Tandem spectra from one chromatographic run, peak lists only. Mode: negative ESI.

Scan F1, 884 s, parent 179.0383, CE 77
# over 50%
136.0996
# up to 10%
49.6126, 51.2723, 58.2035, 70.2020, 94.3715, 100.4502, 102.5839, 121.7354, 176.1485

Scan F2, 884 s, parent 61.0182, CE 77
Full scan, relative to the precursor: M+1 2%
# over 50%
61.0181
# up to 10%
60.9931

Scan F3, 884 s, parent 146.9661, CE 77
# over 50%
61.9885
# up to 10%
45.9936

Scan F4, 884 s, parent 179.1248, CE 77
# over 50%
136.0995
# up to 10%
46.0565, 179.1239

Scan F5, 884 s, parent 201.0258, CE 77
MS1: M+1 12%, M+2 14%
# over 50%
59.0139
# up to 10%
58.8769, 64.6799, 80.4281, 105.4337, 136.7651, 151.5612, 160.6010, 201.0260

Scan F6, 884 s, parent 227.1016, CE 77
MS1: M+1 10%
# over 50%
145.0984
# up to 10%
53.8510, 72.3865, 213.5989

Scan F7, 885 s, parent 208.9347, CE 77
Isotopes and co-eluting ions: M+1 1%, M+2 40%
# over 50%
151.1187
# 10 to 50%
48.3140, 62.7840, 64.5333, 73.0722, 86.1812, 100.9236, 108.2804

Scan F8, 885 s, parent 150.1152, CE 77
# over 50%
150.1155
# 10 to 50%
73.8669, 79.1559

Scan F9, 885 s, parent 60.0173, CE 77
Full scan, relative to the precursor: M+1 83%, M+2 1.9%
# over 50%
60.0173

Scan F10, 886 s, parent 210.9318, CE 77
# over 50%
56.0954, 58.4349, 87.8510, 107.8580, 114.7909, 208.0399

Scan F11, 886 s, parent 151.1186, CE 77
# over 50%
151.1187
# up to 10%
102.0941, 104.1099

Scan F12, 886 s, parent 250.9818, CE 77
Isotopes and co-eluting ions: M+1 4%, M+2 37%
# over 50%
54.8020, 55.6816, 63.9389, 85.4367, 98.8751, 125.5771, 218.5765

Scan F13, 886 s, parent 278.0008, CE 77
# over 50%
56.2780, 60.7810, 61.9886, 80.5689, 95.2531

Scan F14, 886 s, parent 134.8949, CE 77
# over 50%
134.8949
# 10 to 50%
99.9262
# up to 10%
96.1128

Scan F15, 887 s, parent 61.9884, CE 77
# over 50%
61.9885
# up to 10%
45.9935

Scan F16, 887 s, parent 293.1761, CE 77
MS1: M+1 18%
# over 50%
220.1481, 221.1550, 236.1058
# 10 to 50%
71.0139, 274.8828
# up to 10%
72.8864, 192.1156

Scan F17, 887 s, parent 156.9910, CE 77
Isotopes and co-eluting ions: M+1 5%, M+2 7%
# over 50%
59.0139
# 10 to 50%
76.0771, 130.0667

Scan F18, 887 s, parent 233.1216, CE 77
# over 50%
151.1186, 214.9149
# 10 to 50%
145.8478, 154.9487
# up to 10%
116.9278, 131.0121, 178.0031, 214.0138

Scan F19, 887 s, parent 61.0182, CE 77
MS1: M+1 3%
# over 50%
61.0182

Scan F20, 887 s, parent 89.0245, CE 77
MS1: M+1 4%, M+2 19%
# over 50%
89.0244
# 10 to 50%
43.0191

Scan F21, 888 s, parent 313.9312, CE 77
# over 50%
61.9885
# 10 to 50%
58.5702, 70.2121, 77.2300, 87.3590, 135.8147, 143.0686, 168.4891

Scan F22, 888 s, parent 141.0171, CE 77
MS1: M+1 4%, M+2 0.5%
# over 50%
59.0140

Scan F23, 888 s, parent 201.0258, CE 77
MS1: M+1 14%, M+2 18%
# over 50%
59.0140
# up to 10%
60.3735, 63.1811, 73.2882, 107.1682, 137.7318, 164.4021, 201.0251

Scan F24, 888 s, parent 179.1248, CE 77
# over 50%
136.0995
# 10 to 50%
68.2313, 122.7128, 133.3616
# up to 10%
50.2004, 56.0425, 65.8410

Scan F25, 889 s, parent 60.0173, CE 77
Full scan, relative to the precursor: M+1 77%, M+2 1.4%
# over 50%
60.0173

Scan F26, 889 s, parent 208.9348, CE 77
# over 50%
68.9265, 81.8821, 83.1069, 151.1177, 201.8796

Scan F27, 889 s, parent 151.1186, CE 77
# over 50%
151.1187
# up to 10%
47.0417, 93.9108, 102.0937, 104.1095, 108.1227

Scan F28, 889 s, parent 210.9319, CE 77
# over 50%
58.8373, 72.0635, 73.2596, 77.7525, 129.4774, 146.2717

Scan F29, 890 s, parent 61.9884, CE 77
# over 50%
61.9885
# up to 10%
45.9935

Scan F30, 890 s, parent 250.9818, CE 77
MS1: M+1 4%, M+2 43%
# over 50%
70.7842, 89.5324, 152.3092, 164.8680, 182.7717, 183.2560

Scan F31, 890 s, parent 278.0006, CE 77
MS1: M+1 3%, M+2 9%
# over 50%
50.7036, 55.0570, 87.9520, 113.2286, 123.6367, 130.6242

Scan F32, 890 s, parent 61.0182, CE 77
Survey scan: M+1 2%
# over 50%
61.0182
# up to 10%
60.9936

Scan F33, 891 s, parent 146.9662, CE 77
# over 50%
61.9885
# up to 10%
45.9935, 129.0198

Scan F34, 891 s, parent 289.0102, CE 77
# over 50%
78.9594, 232.9258
# 10 to 50%
214.9136, 228.1756

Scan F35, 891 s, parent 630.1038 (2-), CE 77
# over 50%
174.1589, 196.3113, 273.5388, 307.7891, 415.2325, 472.8532, 612.8433, 1068.9061, 1148.9291, 1241.2603

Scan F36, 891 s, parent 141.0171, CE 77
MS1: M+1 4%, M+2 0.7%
# over 50%
59.0139

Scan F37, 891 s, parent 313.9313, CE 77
# over 50%
61.9886
# 10 to 50%
70.0207, 80.0734, 190.9313, 288.2127, 291.6810

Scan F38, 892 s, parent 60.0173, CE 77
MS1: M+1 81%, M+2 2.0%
# over 50%
60.0173

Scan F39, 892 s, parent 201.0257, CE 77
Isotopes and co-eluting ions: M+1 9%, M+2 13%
# over 50%
59.0138
# up to 10%
148.1961, 157.0366, 170.0914

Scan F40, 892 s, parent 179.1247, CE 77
# over 50%
136.0995
# 10 to 50%
63.6229, 85.0563, 145.3273, 148.6946

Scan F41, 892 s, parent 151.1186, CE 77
# over 50%
151.1186
# up to 10%
45.0685, 67.3012, 91.3641, 101.0594, 125.2465

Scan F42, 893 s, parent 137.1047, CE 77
# over 50%
137.1048
# 10 to 50%
42.0545, 49.9801, 63.8976, 83.9795, 94.9418, 113.0079

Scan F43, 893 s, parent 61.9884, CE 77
# over 50%
61.9885
# up to 10%
45.9935

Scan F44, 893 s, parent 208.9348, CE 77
# over 50%
139.7623, 151.1186
# 10 to 50%
47.1738, 51.9831, 59.5574, 140.5811, 153.2915

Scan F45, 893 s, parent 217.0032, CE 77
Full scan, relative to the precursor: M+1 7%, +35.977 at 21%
# over 50%
59.0140
# 10 to 50%
174.9924
# up to 10%
116.9452, 217.0025

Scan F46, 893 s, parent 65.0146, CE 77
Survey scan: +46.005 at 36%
# over 50%
65.0147

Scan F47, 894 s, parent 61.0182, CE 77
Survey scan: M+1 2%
# over 50%
61.0182

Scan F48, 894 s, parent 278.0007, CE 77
# over 50%
52.1744, 56.5626, 61.9885, 117.2908, 190.2356, 195.5204

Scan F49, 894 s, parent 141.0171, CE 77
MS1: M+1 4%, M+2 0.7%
# over 50%
59.0139

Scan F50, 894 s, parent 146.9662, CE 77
# over 50%
61.9885
# up to 10%
45.9935

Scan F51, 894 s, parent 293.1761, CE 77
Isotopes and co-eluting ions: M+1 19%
# over 50%
220.1469, 221.1549, 236.1057
# 10 to 50%
223.2592

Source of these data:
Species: Escherichia coli
MS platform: Thermo Orbitrap Exploris 240
Run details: strain: clinical isolate; time: 0 h; material: bacterial cell pellet; treatment: untreated growth control
Project: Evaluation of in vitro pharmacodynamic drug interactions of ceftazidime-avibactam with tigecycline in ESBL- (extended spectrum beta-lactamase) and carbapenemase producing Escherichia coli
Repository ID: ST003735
